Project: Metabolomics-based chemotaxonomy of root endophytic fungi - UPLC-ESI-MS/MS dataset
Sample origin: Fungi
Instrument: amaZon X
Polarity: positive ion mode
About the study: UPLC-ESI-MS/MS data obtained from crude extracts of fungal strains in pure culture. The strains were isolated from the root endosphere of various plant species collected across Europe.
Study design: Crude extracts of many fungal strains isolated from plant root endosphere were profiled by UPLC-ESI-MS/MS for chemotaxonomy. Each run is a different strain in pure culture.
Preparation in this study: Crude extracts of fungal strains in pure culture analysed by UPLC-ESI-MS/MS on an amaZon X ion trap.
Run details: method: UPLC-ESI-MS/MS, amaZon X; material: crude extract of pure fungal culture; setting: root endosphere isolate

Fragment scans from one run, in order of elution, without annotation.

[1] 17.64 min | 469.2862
253.0863 / 17
300.2108 / 29
300.7067 / 21
315.1714 / 33
327.2018 / 37
328.2047 / 52
335.1528 / 19
336.1520 / 19
337.1646 / 23
338.1452 / 17
339.1152 / 98
340.1534 / 32
341.1882 / 44
358.1894 / 17
385.1803 / 38
386.1967 / 22
392.2575 / 17
405.2285 / 23
406.2022 / 23
406.7852 / 25
412.2286 / 33
413.0556 / 23
419.2023 / 21
427.2285 / 19
428.3224 / 26
434.1832 / 28
448.3943 / 27
467.2035 / 100

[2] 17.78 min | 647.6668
234.9900 / 10
291.0914 / 12
329.1522 / 19
347.1547 / 22
385.2295 / 39
386.2415 / 12
423.1982 / 6
425.6602 / 10
426.2258 / 10
441.2706 / 100
442.2788 / 21
557.3474 / 16
558.3999 / 6
575.2759 / 9
585.2294 / 10
586.2512 / 7
591.3785 / 57
592.4096 / 18
601.3433 / 12
602.2289 / 6
603.2672 / 78
604.2645 / 33
605.2513 / 6
619.2699 / 11
629.2762 / 62
630.2920 / 28
631.2734 / 9
638.1658 / 6

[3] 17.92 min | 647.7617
234.9648 / 8
291.0727 / 20
329.1681 / 15
347.1759 / 19
385.2198 / 33
386.2083 / 6
441.2898 / 100
442.2424 / 28
500.3510 / 5
535.2911 / 8
557.2797 / 18
558.2560 / 10
585.2921 / 14
586.3354 / 6
591.3368 / 56
592.3680 / 14
601.3276 / 14
602.3749 / 6
603.2534 / 76
604.2737 / 33
605.2761 / 7
611.3044 / 8
612.3150 / 5
619.3316 / 14
629.3189 / 63
630.2966 / 23
631.2554 / 9
643.2672 / 8

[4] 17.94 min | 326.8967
123.1130 / 5
133.1751 / 8
167.9592 / 6
183.9905 / 7
186.1748 / 100
187.1085 / 13
196.0277 / 11
229.0790 / 10
230.0222 / 9
239.1365 / 7
244.0533 / 6
244.9544 / 22
251.0659 / 12
252.1482 / 16
253.0219 / 6
266.0950 / 9
276.7099 / 8
281.1440 / 8
283.8717 / 7
285.1719 / 14
293.0604 / 9
299.1149 / 7
300.0849 / 8
306.1473 / 7
308.0564 / 5
309.2415 / 8
313.1468 / 16
315.1476 / 7

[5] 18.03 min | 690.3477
218.0219 / 7
232.1519 / 17
316.9280 / 7
350.1479 / 96
351.0150 / 8
364.1066 / 33
410.4280 / 9
463.1415 / 14
464.3159 / 9
477.3121 / 10
563.3183 / 22
575.5025 / 15
577.2485 / 100
578.3191 / 35
599.5546 / 7
631.3998 / 7
643.3752 / 19
644.3347 / 10
647.0845 / 7
649.6174 / 7
667.7101 / 8
670.5557 / 18
671.2827 / 18
672.2855 / 12
672.6059 / 11
679.1783 / 10
681.3819 / 7
688.3313 / 82

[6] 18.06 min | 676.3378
232.1371 / 16
336.1128 / 62
337.1658 / 18
337.9399 / 9
350.1815 / 93
351.1538 / 13
449.0193 / 13
463.2268 / 17
478.2506 / 8
492.3033 / 8
544.2528 / 11
549.2128 / 23
555.3032 / 8
563.2737 / 96
564.3969 / 17
585.2830 / 13
613.2792 / 8
629.2346 / 15
631.2953 / 100
632.3084 / 29
640.4031 / 10
647.4012 / 34
648.3183 / 21
656.7386 / 9
657.2917 / 89
658.3105 / 28
658.5886 / 11
659.3277 / 8

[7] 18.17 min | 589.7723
180.9640 / 8
209.0783 / 22
210.0927 / 4
269.0541 / 4
292.8982 / 4
293.3041 / 4
294.1617 / 6
322.1358 / 100
322.8882 / 5
323.1232 / 16
352.9980 / 9
364.2717 / 4
381.2770 / 10
393.1553 / 78
394.1577 / 16
471.2718 / 4
476.1175 / 5
497.1782 / 6
498.0225 / 9
506.4440 / 7
510.2095 / 5
515.5530 / 4
531.0221 / 6
537.3665 / 4
549.2394 / 6
566.4880 / 6
567.3031 / 6
572.3046 / 4

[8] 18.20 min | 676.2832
336.1614 / 47
350.0845 / 36
350.1885 / 8
351.1310 / 19
449.2503 / 8
463.3297 / 9
464.1440 / 8
534.2620 / 9
549.1945 / 9
563.2239 / 45
563.3937 / 9
564.2689 / 12
585.4144 / 32
604.3007 / 8
613.3043 / 14
614.3193 / 9
629.4527 / 9
630.3621 / 18
631.2772 / 100
631.4001 / 14
632.3358 / 42
633.2298 / 20
639.3915 / 9
647.4544 / 17
654.9037 / 12
657.2988 / 88
658.4478 / 34
659.3190 / 10

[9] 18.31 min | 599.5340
248.1840 / 33
337.1157 / 52
339.3969 / 43
449.1512 / 47
467.2314 / 45
499.1037 / 58
501.2470 / 76
501.7496 / 53
520.3971 / 46
523.3383 / 49
523.4649 / 35
523.7815 / 34
537.2343 / 34
539.6779 / 39
544.9908 / 34
545.5302 / 39
548.8707 / 43
552.8674 / 35
554.5908 / 72
555.1288 / 100
555.5430 / 36
576.8954 / 45
578.3974 / 34
579.2407 / 55
580.7092 / 33
581.3358 / 61
593.6281 / 35
596.6172 / 45

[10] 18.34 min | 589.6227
174.8032 / 10
181.0371 / 8
209.0915 / 22
268.0579 / 10
292.0546 / 6
294.0745 / 9
321.1479 / 11
321.6563 / 8
322.1248 / 100
323.0141 / 17
324.0283 / 5
334.0357 / 11
365.2242 / 14
381.2988 / 8
382.1498 / 10
393.1190 / 85
394.2148 / 13
417.6783 / 8
476.1765 / 8
504.6156 / 6
506.2397 / 9
523.7719 / 5
524.1805 / 6
544.1973 / 8
560.5854 / 5
561.4297 / 5
564.5606 / 7
571.2772 / 6

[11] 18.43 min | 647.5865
329.1862 / 11
385.1838 / 14
441.2715 / 19
442.1968 / 6
456.3029 / 7
462.2455 / 7
472.0942 / 6
500.2952 / 8
501.2929 / 6
503.1368 / 6
533.3345 / 7
557.3335 / 28
558.2578 / 7
583.1837 / 6
585.1248 / 7
586.0157 / 6
591.3231 / 9
601.2460 / 15
603.2543 / 100
604.2305 / 40
605.2422 / 6
611.2672 / 6
612.3386 / 6
619.3378 / 20
629.2347 / 71
630.2388 / 40
631.2297 / 11
638.2729 / 14

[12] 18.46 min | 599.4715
255.2716 / 31
317.0284 / 56
334.0529 / 34
421.3040 / 26
430.9316 / 32
432.7728 / 49
467.1308 / 51
493.3656 / 43
500.2696 / 100
502.2094 / 78
530.5679 / 29
540.8331 / 46
544.2406 / 39
552.3016 / 38
553.6433 / 42
555.7335 / 43
556.5875 / 31
557.7185 / 71
568.9379 / 35
576.0535 / 34
576.6156 / 27
577.2657 / 84
577.7158 / 39
580.1298 / 70
580.3760 / 34
580.9592 / 30
582.3655 / 35
590.7408 / 49

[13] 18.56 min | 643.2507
196.1908 / 40
197.1128 / 67
214.1399 / 67
227.0218 / 60
301.1003 / 42
304.9909 / 48
361.8033 / 52
429.2849 / 53
439.4980 / 39
511.2391 / 100
528.3256 / 40
542.5776 / 82
550.9242 / 50
551.8967 / 50
555.2144 / 57
567.8551 / 39
576.3855 / 60
576.7794 / 48
584.6780 / 43
586.9940 / 46
595.4000 / 47
596.1166 / 56
599.0263 / 42
599.2104 / 57
602.5660 / 45
610.2723 / 64
616.0536 / 48
641.3971 / 43

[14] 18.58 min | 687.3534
421.1469 / 22
473.7747 / 27
501.9596 / 25
515.2092 / 20
537.1267 / 34
540.2719 / 21
565.9945 / 30
570.1169 / 25
588.6078 / 20
595.8389 / 45
597.6444 / 26
599.2006 / 22
604.8654 / 21
606.8856 / 60
614.3539 / 20
627.1751 / 38
640.1578 / 24
640.3953 / 30
641.2249 / 52
642.3652 / 22
643.2868 / 40
644.3644 / 22
650.0159 / 19
661.3965 / 27
666.6783 / 22
668.3074 / 82
669.2165 / 100
671.2201 / 56

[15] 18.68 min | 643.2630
186.0222 / 33
196.0676 / 66
404.9593 / 45
433.0531 / 58
467.2094 / 73
474.8344 / 36
511.2719 / 45
526.8970 / 37
542.6510 / 67
550.8973 / 69
552.0579 / 41
557.5040 / 50
561.3956 / 70
574.3657 / 45
579.9591 / 44
581.2867 / 36
583.7413 / 69
598.7094 / 39
599.1700 / 100
607.3656 / 50
613.3657 / 49
614.3033 / 37
615.2099 / 35
623.3309 / 50
624.4718 / 53
625.1946 / 43
629.1179 / 34
634.9729 / 34

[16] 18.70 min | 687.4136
229.1781 / 44
493.1595 / 46
537.4235 / 28
577.6156 / 35
586.6698 / 28
587.2097 / 27
587.7715 / 32
595.9307 / 42
607.4328 / 31
611.4595 / 31
639.5044 / 41
639.8536 / 32
640.3585 / 83
641.2508 / 88
641.6409 / 44
643.2602 / 61
644.4045 / 27
646.2118 / 40
649.5530 / 32
655.2717 / 40
657.5230 / 29
663.8969 / 34
668.2114 / 100
668.6562 / 35
669.4766 / 30
670.3749 / 37
671.5220 / 33
685.3351 / 42

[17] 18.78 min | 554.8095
347.0219 / 29
397.3034 / 42
405.2406 / 40
405.4656 / 32
421.7759 / 27
426.7461 / 39
455.1372 / 100
480.4295 / 65
482.7725 / 36
491.0160 / 42
492.1252 / 28
494.1777 / 39
496.2162 / 48
497.0397 / 39
497.4334 / 68
504.4281 / 31
508.8046 / 75
509.0911 / 29
510.1469 / 37
510.9917 / 41
513.2388 / 41
527.2883 / 63
527.8975 / 44
537.3768 / 39
538.2717 / 31
544.6156 / 42
552.5920 / 39
552.9008 / 41

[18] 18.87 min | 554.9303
297.0374 / 57
363.8624 / 39
422.1781 / 55
424.1468 / 88
433.0243 / 44
455.2478 / 74
466.1157 / 60
474.4328 / 82
479.7101 / 42
482.3999 / 67
483.8344 / 66
495.7254 / 79
502.8973 / 68
508.3401 / 58
508.8920 / 91
509.8030 / 77
513.4611 / 45
515.6663 / 58
524.3735 / 54
525.2158 / 100
526.6517 / 94
527.9908 / 40
531.2049 / 57
531.6490 / 57
536.4283 / 46
551.5828 / 48
551.8808 / 65
552.6452 / 68

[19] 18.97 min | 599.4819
304.9907 / 15
321.2422 / 14
380.1155 / 23
391.1509 / 17
492.7416 / 17
499.1074 / 31
519.8966 / 13
523.2403 / 16
533.8362 / 28
538.7065 / 14
551.8382 / 13
552.0549 / 29
552.5552 / 30
552.9958 / 28
553.3711 / 14
553.8792 / 34
555.2747 / 100
556.2110 / 42
558.0862 / 26
563.0222 / 28
569.2576 / 57
574.7717 / 39
576.5305 / 14
577.4102 / 33
578.3101 / 17
580.0535 / 18
582.6780 / 17
585.5531 / 23

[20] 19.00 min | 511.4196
258.9907 / 43
331.1777 / 32
335.1154 / 32
338.2722 / 44
367.9906 / 56
386.8968 / 47
391.1479 / 38
400.0845 / 53
408.9596 / 45
434.4613 / 56
444.8030 / 46
447.6933 / 57
449.6783 / 100
450.0874 / 100
451.1743 / 49
462.4282 / 51
482.7721 / 43
486.4138 / 57
487.2439 / 37
489.4906 / 55
490.2137 / 37
490.7859 / 85
491.4599 / 38
492.8885 / 75
493.7412 / 53
494.1081 / 42
495.6856 / 39
504.9429 / 32

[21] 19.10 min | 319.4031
137.1413 / 3
160.9282 / 5
162.9905 / 3
176.0220 / 4
187.2405 / 3
202.1780 / 7
213.0533 / 4
217.9284 / 4
221.0352 / 7
230.2092 / 2
231.0266 / 22
231.9441 / 3
248.9886 / 18
255.0581 / 5
257.1777 / 6
258.0553 / 3
258.3013 / 3
265.0679 / 11
266.1930 / 4
266.9924 / 21
273.1776 / 2
274.1786 / 13
283.0760 / 100
284.1211 / 16
300.0530 / 9
301.0755 / 79
302.1601 / 12
303.1317 / 3

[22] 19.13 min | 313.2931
109.0858 / 52
111.0532 / 32
117.1453 / 9
122.9984 / 23
123.1443 / 7
125.0289 / 6
135.1155 / 15
152.0532 / 15
165.8352 / 60
170.8967 / 23
179.0828 / 7
183.1763 / 11
187.1772 / 6
189.1728 / 4
191.1773 / 6
221.8347 / 62
228.0531 / 9
231.0513 / 11
267.1781 / 43
271.1456 / 9
274.8365 / 7
277.2348 / 3
294.0597 / 15
296.3351 / 100

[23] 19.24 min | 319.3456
133.1467 / 8
151.1468 / 7
181.9590 / 3
188.9337 / 6
200.9632 / 11
202.9905 / 5
205.0219 / 21
206.0532 / 4
206.9906 / 5
212.9906 / 6
214.9305 / 10
231.0168 / 25
231.9800 / 6
235.0841 / 5
245.1780 / 4
249.1470 / 8
249.9277 / 3
255.9904 / 5
257.0020 / 15
262.2712 / 3
265.1719 / 14
266.9526 / 32
283.0929 / 100
284.0422 / 73
297.7095 / 5
301.0145 / 81
301.1898 / 22
302.1812 / 30

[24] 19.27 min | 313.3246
109.0983 / 100
113.1154 / 21
123.0670 / 31
125.1113 / 3
135.0845 / 7
139.0844 / 8
140.9593 / 16
152.9908 / 13
164.2046 / 2
175.0531 / 11
198.1585 / 16
210.2097 / 7
219.1420 / 2
221.2090 / 7
227.7711 / 13
237.1543 / 26
238.9583 / 8
239.9282 / 13
240.1537 / 11
243.1158 / 14
254.0835 / 8
257.1992 / 21
294.8967 / 22
295.9803 / 1
296.2407 / 29
297.1249 / 25
297.9909 / 12
308.7097 / 14
